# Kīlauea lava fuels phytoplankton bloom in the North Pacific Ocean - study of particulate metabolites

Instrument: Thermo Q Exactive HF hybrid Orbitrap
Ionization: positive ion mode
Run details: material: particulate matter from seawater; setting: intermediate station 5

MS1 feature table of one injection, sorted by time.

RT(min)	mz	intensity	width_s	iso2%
0.94	182.1357	9.6e4	15	-
0.94	154.0723	9.3e4	2	-
0.94	250.8037	8.9e4	12	-
0.94	290.7877	8.1e4	8	-
0.94	340.7934	7.7e4	6	-
0.94	160.0203	6.5e4	2	-
0.94	192.8812	6.3e4	7	-
0.94	157.0859	5.9e4	8	-
0.94	186.1125	5.9e4	2	-
0.94	184.8994	5.8e4	4	-
0.94	113.0964	5.6e4	25	-
0.94	288.9825	5.6e4	3	-
0.94	352.8446	1.0e5	12	-
0.94	231.8747	8.4e4	12	-
0.94	338.7963	8.4e4	7	-
0.94	364.8105	7.2e4	5	-
0.94	159.4995	6.5e4	19	-
0.94	352.7406	6.4e4	5	-
0.94	210.9133	6.0e4	6	-
0.95	414.1620	6.7e5	2	-
0.95	436.1441	3.0e5	2	-
0.95	416.1777	2.9e5	2	-
0.95	110.5220	1.8e5	2	-
0.95	450.1389	1.5e5	2	-
0.95	180.5744	1.5e5	2	-
0.95	195.0241	6.4e4	1	-
0.95	98.0605	6.3e4	43	-
0.95	198.1489	6.3e4	2	-
0.95	96.0448	6.0e4	2	-
0.95	257.8886	5.8e4	19	-
0.95	238.0934	5.0e5	2	-
0.95	221.0077	3.1e5	34	-
0.95	245.9355	2.3e5	28	-
0.95	256.1039	1.2e5	3	-
0.95	270.8691	1.1e5	7	-
0.95	169.5637	7.3e4	21	-
0.95	191.9266	6.6e4	18	-
0.95	252.9404	6.5e4	5	-
0.95	118.9915	6.5e4	10	-
0.95	130.0235	6.5e4	20	-
0.95	229.9246	5.5e4	5	-
0.96	247.1288	3.4e5	5	-
0.96	91.0280	1.2e5	23	-
0.96	279.0897	1.1e5	3	-
0.96	193.0661	9.6e4	5	-
0.96	317.1343	9.3e4	2	-
0.96	172.0968	9.2e4	2	-
0.96	275.8528	7.5e4	8	-
0.96	200.8770	7.1e4	8	-
0.96	293.9614	6.4e4	9	-
0.96	262.9127	6.1e4	37	-
0.96	202.9971	7.5e5	29	-
0.96	155.0678	4.3e5	2	-
0.96	97.0652	1.6e5	48	-
0.96	332.9550	1.6e5	21	-
0.96	214.9426	1.0e5	16	-
0.96	204.9949	9.4e4	20	-
0.96	309.9390	8.4e4	22	-
0.96	174.5267	8.1e4	10	-
0.96	248.9523	7.9e4	13	-
0.96	199.1100	7.3e4	1	-
0.96	204.9569	6.9e4	4	-
0.96	303.9018	6.9e4	6	-
0.96	239.9166	6.5e4	7	-
0.96	210.8557	5.8e4	9	-
0.96	253.9375	5.7e4	7	-
0.97	197.1223	6.4e5	2	-
0.97	148.0726	2.4e5	2	-
0.97	183.9651	9.0e4	14	-
0.97	297.9328	8.4e4	10	-
0.97	123.0439	7.0e5	2	-
0.97	198.0622	4.5e5	2	-
0.97	244.0237	3.2e5	25	-
0.97	119.0494	3.1e5	2	-
0.97	147.0440	2.6e5	2	-
0.97	91.0547	2.0e5	3	-
0.97	271.1586	1.2e5	3	-
0.97	301.1394	7.4e4	2	-
0.97	266.0335	7.2e4	1	-
0.97	330.8627	7.0e4	12	-
0.97	121.0650	6.8e4	2	-
0.97	170.9577	6.8e4	63	-
0.97	250.0560	6.7e4	2	-
0.97	331.0727	5.5e4	3	-
0.98	185.1648	8.9e5	2	-
0.98	218.9746	3.8e5	109	-
0.98	226.0450	1.6e5	2	-
0.98	182.5900	1.4e5	2	-
0.98	160.9821	9.6e4	2	-
0.98	203.9980	9.1e4	22	-
0.98	166.0724	8.6e4	1	-
0.98	257.9771	6.3e4	8	-
0.98	126.0054	6.0e4	12	-
0.98	281.9199	4.8e4	5	-
0.98	203.1390	1.9e5	4	-
0.98	180.5741	1.0e5	5	-
0.98	171.0075	8.8e4	9	-
0.98	177.0508	6.1e4	5	-
0.98	290.8664	4.6e4	3	-
0.98	200.9913	3.8e4	3	-
0.99	143.0678	4.3e5	2	-
0.99	379.1475	1.1e5	3	-
0.99	336.1652	9.5e4	3	-
0.99	268.0428	6.6e4	3	-
0.99	121.0866	6.5e4	2	-
0.99	331.1862	5.5e4	1	-
0.99	110.5219	1.7e5	2	-
0.99	194.1393	1.0e5	2	-
0.99	235.9067	9.5e4	29	-
0.99	329.1707	9.1e4	3	-
0.99	237.9195	7.2e4	12	-
0.99	249.9455	6.8e4	10	-
0.99	185.9419	4.8e4	10	-
0.99	213.1460	4.2e4	3	-
1.00	218.1386	5.9e5	2	-
1.00	261.1445	1.1e5	4	-
1.00	241.9995	8.2e4	15	-
1.00	160.0213	6.7e4	9	-
1.00	286.9495	5.3e4	4	-
1.01	94.5461	5.1e5	9	-
1.01	174.1488	6.7e4	2	-
1.01	173.9592	5.5e4	2	-
1.01	194.0097	4.6e4	4	-
1.01	222.6148	9.5e4	28	-
1.01	122.0369	8.4e4	3	-
1.01	338.1822	6.6e4	2	-
1.01	569.2820	6.1e4	2	-
1.01	109.5219	5.8e4	8	-
1.01	159.9642	4.2e4	3	-
1.02	282.0947	8.1e5	2	-
1.02	93.0452	4.3e5	2	-
1.02	175.0787	4.1e5	2	-
1.02	294.0737	2.2e5	2	-
1.02	161.0320	1.7e5	2	-
1.02	338.0232	1.1e5	2	-
1.02	222.9196	8.6e4	24	-
1.02	219.9291	6.6e4	13	-
1.02	280.9931	6.5e4	15	-
1.02	261.1098	6.4e4	1	-
1.02	100.1125	5.3e5	3	-
1.02	122.0601	1.7e5	1	-
1.02	340.0212	1.0e5	3	-
1.02	195.1209	8.3e4	7	-
1.02	259.1048	6.4e4	2	-
1.02	153.0546	4.8e4	6	-
1.02	167.0682	4.4e4	6	-
1.03	160.1080	2.2e5	2	-
1.03	269.1014	1.2e5	2	-
1.03	215.1390	7.4e4	5	-
1.03	141.0340	7.2e4	3	-
1.03	272.0921	6.5e4	2	-
1.03	119.0857	4.8e4	2	-
1.03	209.1536	4.4e4	4	-
1.03	291.0699	2.2e5	2	-
1.03	227.1025	1.8e5	2	-
1.03	269.0880	1.5e5	2	-
1.03	290.0858	1.1e5	2	-
1.03	245.1206	7.1e4	2	-
1.03	158.1175	6.5e4	4	-
1.03	186.1124	5.9e4	4	-
1.03	150.0774	5.1e4	2	-
1.03	148.5224	5.0e4	2	-
1.03	151.1117	3.7e4	3	-
1.04	191.0736	1.8e5	2	-
1.04	154.0134	5.3e4	2	-
1.04	173.9592	4.1e4	2	-
1.05	161.0184	6.0e4	2	-
1.05	108.0811	3.9e4	3	-
1.05	153.0408	2.8e5	2	-
1.05	187.0941	1.5e5	3	-
1.05	233.0785	9.9e4	2	-
1.05	171.0628	5.1e4	5	-
1.05	185.0312	4.6e4	6	-
1.06	240.1805	3.2e5	2	-
1.06	212.1491	1.4e5	2	-
1.06	301.1394	9.7e4	3	-
1.06	159.0277	3.2e5	2	-
1.06	182.1036	1.2e5	2	-
1.06	138.0428	9.1e4	2	-
1.06	155.0679	6.8e4	2	-
1.06	228.1052	4.9e4	6	-
1.06	176.9523	4.6e4	3	-
1.06	129.0659	4.5e4	2	-
1.07	234.1157	2.5e5	3	-
1.07	168.0516	2.3e5	2	-
1.07	236.9852	1.4e5	118	-
1.07	209.1018	7.8e4	3	-
1.07	187.1441	6.3e4	8	-
1.07	219.0538	5.2e4	2	-
1.07	117.0912	5.2e4	1	-
1.07	246.0211	3.7e4	2	-
1.07	231.0838	5.6e5	3	-
1.07	127.0503	3.7e5	2	-
1.07	212.0229	1.1e5	3	-
1.07	135.1016	1.0e5	4	-
1.07	152.1281	9.1e4	3	-
1.07	354.0887	8.7e4	17	-
1.07	203.0763	5.4e4	3	-
1.07	169.0858	4.9e4	5	-
1.08	110.5220	1.7e5	4	-
